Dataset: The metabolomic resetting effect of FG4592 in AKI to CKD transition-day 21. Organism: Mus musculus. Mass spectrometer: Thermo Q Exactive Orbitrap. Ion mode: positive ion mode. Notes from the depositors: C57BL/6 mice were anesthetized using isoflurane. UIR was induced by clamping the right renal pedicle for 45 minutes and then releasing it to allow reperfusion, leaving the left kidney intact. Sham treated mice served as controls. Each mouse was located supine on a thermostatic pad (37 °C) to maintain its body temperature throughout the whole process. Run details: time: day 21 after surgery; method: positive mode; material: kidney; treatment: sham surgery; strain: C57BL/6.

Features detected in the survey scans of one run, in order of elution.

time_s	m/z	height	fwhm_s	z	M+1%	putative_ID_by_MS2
97	236.1	4.0e6	4	1	16
98	117.1	2.5e7	4	1	6
98	192.1	1.1e7	5	-	-
98	130.0	8.8e6	4	1	5
98	143.1	7.8e6	4	1	9
98	135.1	7.6e6	7	1	13
98	144.1	6.4e6	5	1	7
98	162.1	5.6e6	7	1	3
98	204.1	3.7e6	12	-	-
100	116.1	1.3e8	4	1	1
100	279.2	1.9e7	16	1	32
100	162.1	1.1e7	5	1	1
100	236.1	7.4e6	5	1	9	C9H18NO6+
100	190.1	4.0e6	7	1	6
101	134.1	1.1e8	5	1	7
101	130.0	7.5e6	8	1	6
101	174.1	4.2e6	4	-	-
101	158.1	3.8e6	7	-	-
102	134.0	4.9e7	5	1	15
102	100.1	3.2e7	5	1	5
102	279.2	2.0e7	10	-	-
102	138.1	4.6e6	5	-	-
102	145.1	4.4e6	4	-	-
104	144.1	4.1e7	5	1	0
104	146.1	3.2e7	5	1	9
104	134.0	2.6e7	5	1	8
104	155.1	1.5e7	5	1	7	C7H11N2O2+
104	186.1	1.3e7	5	-	-
104	175.1	6.7e6	7	1	7
104	232.1	6.4e6	4	-	-
104	324.1	3.9e6	7	1	12
105	100.1	3.0e7	6	1	6
105	146.1	2.8e7	6	1	10
105	231.1	9.3e6	4	1	7
105	186.1	9.1e6	4	-	-
105	120.1	8.3e6	6	1	7
105	175.1	7.8e6	4	1	20
106	236.1	1.3e7	6	1	10	C10H22NO5+
106	130.0	6.2e6	4	-	-
106	185.1	5.2e6	6	-	-
108	279.2	2.1e7	6	1	18
108	259.1	5.8e6	4	1	10	C10H15N2O6+
109	229.1	1.5e7	6	1	10
109	120.1	9.9e6	7	1	6
109	206.1	6.6e6	4	-	-	C9H20NO4+
111	203.1	9.6e6	6	1	16	C9H19N2O3+
112	203.1	3.9e7	7	1	23	C9H19N2O3+
112	100.1	3.4e7	19	1	1
112	269.0	1.5e7	4	1	30	C7H13N2O5S2+
114	279.2	2.3e7	7	1	17
114	149.0	2.2e7	14	-	-	C8H5O3+
115	100.1	3.1e7	6	1	6
117	203.1	8.7e7	7	1	10
117	277.1	6.0e6	6	1	12	.gamma.-Glutamyl-L-glutamic Acid, C10H16N2O7 [M+H]+
117	174.1	4.8e6	4	-	-	C7H12NO4+
118	149.0	2.0e7	9	-	-	C8H5O3+
120	233.1	4.3e6	6	1	10
121	162.1	3.6e7	4	1	3	Glutamic acid gamma methyl ester, C6H11NO4 [M+H]+
121	279.2	2.4e7	14	1	31
121	136.1	1.1e7	4	-	-
121	161.1	9.2e6	6	-	-
121	145.0	3.8e6	18	-	-	C6H9O4+
123	358.1	3.9e7	4	1	16	C15H20NO9+
123	137.0	1.8e7	4	-	-
123	348.1	1.4e7	4	1	9	C10H15N5O7P+
123	130.1	1.0e7	5	1	7
123	123.1	4.6e6	9	-	-
123	189.1	4.4e6	5	-	-
124	150.1	2.6e8	5	1	6
124	133.0	7.8e7	6	1	5	C5H9O2S+
124	138.0	4.8e7	5	1	2
124	204.1	3.5e7	3	1	6	C9H18NO4+
124	124.1	2.9e7	3	1	2
124	273.1	2.7e7	3	-	-
124	130.0	2.6e7	12	1	3
124	371.1	2.4e7	3	-	-
124	113.0	2.3e7	7	-	-
124	176.1	1.9e7	5	1	7
124	158.1	1.6e7	3	1	11
124	146.0	1.6e7	3	1	3
124	138.0	1.3e7	5	1	9
124	286.1	1.3e7	5	1	5
124	250.1	1.2e7	3	-	-	C10H20NO6+
124	247.1	9.4e6	3	-	-
124	137.0	7.7e6	5	-	-
124	216.1	5.9e6	5	1	13	C10H18NO4+
124	232.1	5.2e6	8	1	14
124	137.1	4.8e6	5	-	-
124	304.1	4.7e6	3	-	-	C12H22N3O6+
124	282.1	4.2e6	3	1	25
124	146.1	3.8e6	5	1	14
124	119.1	3.8e6	5	-	-
125	205.1	1.4e8	5	1	12
125	133.0	6.9e7	3	1	6	C5H9O2S+
125	182.1	5.4e7	5	1	2
125	153.0	5.0e7	5	1	3
125	202.2	4.7e7	5	1	2
125	130.0	3.5e7	3	1	2
125	113.0	3.0e7	3	1	4
125	104.1	1.3e7	5	1	1	C4H10NS+
125	158.1	1.1e7	5	1	16
125	148.0	1.1e7	3	-	-
125	198.1	6.6e6	5	1	13
125	385.1	4.8e6	3	-	-
125	282.1	4.4e6	5	1	24
125	213.1	4.0e6	6	1	9
125	239.1	3.7e6	5	-	-
126	137.0	3.0e8	3	1	6
126	150.1	7.4e7	4	1	20
126	165.1	5.7e7	4	1	1
126	183.1	2.6e7	6	1	9
126	318.1	2.4e7	5	1	18
127	182.1	2.6e8	4	1	10
127	137.0	7.4e7	5	1	17
127	136.1	6.2e7	4	1	2	C8H10NO+
127	123.0	1.7e7	5	1	16
127	147.0	1.1e7	5	1	4
127	119.0	8.2e6	5	-	-
127	166.1	5.7e6	5	1	4
127	248.1	5.7e6	5	-	-	CAR 4:0;O, C11H21NO5 [M+H]+
128	100.1	3.4e7	5	-	-
128	268.1	2.5e7	7	1	11
128	183.1	1.6e7	4	1	9
130	182.1	5.3e7	4	-	-
130	268.1	2.5e7	11	1	11
131	123.1	4.1e7	9	1	6
131	149.0	2.1e7	6	-	-
131	130.1	6.5e6	4	1	5
134	130.0	7.0e6	12	1	5
134	280.2	4.3e6	15	-	-
137	100.1	3.1e7	6	-	-
137	149.0	2.2e7	7	1	0
139	123.1	1.7e7	10	-	-	C6H7N2O+
140	149.0	2.2e7	16	1	0
140	130.1	5.8e6	6	1	2
145	194.1	3.9e6	13	1	13
145	324.2	3.8e6	25	1	19	C18H30NO4+
148	100.1	3.3e7	6	1	0
148	132.1	1.8e7	4	1	2
149	132.1	3.5e7	6	1	1	C6H14NO2+
149	150.1	1.2e7	6	1	8	Methionine, C5H11NO2S [M+H]+
149	133.0	3.6e6	6	1	4
151	137.0	9.8e6	18	-	-
151	118.1	8.7e6	13	1	5
151	86.1	8.6e6	6	1	9
152	132.1	8.1e7	6	1	10	C6H14NO2+
152	150.1	5.4e6	7	1	12	Methionine, C5H11NO2S [M+H]+
153	132.1	1.0e8	6	1	8	C6H14NO2+
155	149.0	2.2e7	9	-	-
155	137.0	1.9e7	6	-	-
156	130.1	6.3e6	6	1	2
158	279.2	2.4e7	31	-	-
159	132.1	9.4e7	6	1	0
159	137.0	3.5e7	4	1	0
159	149.0	2.3e7	7	-	-
159	130.0	7.4e6	9	-	-
161	100.1	3.3e7	21	-	-
161	279.2	2.1e7	6	-	-
162	137.0	7.1e7	5	1	0
162	149.0	2.2e7	6	1	3
162	138.0	4.2e6	12	1	3
164	137.0	1.1e8	4	1	1
165	137.0	1.4e8	6	1	0
165	138.0	8.1e6	8	1	7
167	137.0	1.2e8	5	1	0
168	100.1	3.0e7	6	1	1
168	149.0	1.9e7	8	-	-
168	130.0	9.7e6	8	1	4
171	137.0	4.7e7	15	-	-
173	149.0	2.1e7	9	-	-
173	130.0	1.7e7	5	1	6
173	269.1	9.2e6	12	1	10
174	130.0	2.4e7	6	1	4
177	130.0	2.7e7	4	1	6
179	132.1	5.1e7	7	1	7	C6H14NO2+
179	149.0	2.2e7	7	1	1
179	118.1	7.5e6	9	1	6
179	86.1	6.5e6	4	1	13
181	132.1	1.3e8	4	1	3
181	130.0	8.4e6	12	-	-
183	123.1	3.8e6	32	-	-
184	132.1	1.7e8	7	1	9
184	118.1	5.5e6	6	1	6
186	132.1	2.1e8	7	1	7
187	132.1	2.3e8	4	1	6
187	86.1	3.0e7	9	1	6
187	279.2	2.4e7	21	-	-
187	153.0	8.7e6	6	1	3
187	118.1	6.2e6	10	1	5
190	153.0	1.5e7	6	1	9
190	137.0	9.3e6	19	-	-
190	130.1	6.0e6	6	1	2
192	132.1	1.4e8	6	1	3
192	149.0	2.0e7	7	1	2
195	279.2	2.4e7	6	-	-
195	149.0	2.2e7	10	1	9
195	153.0	1.2e7	4	1	11
195	130.1	6.1e6	8	1	6
196	100.1	3.5e7	10	1	1
196	149.0	2.2e7	11	1	9
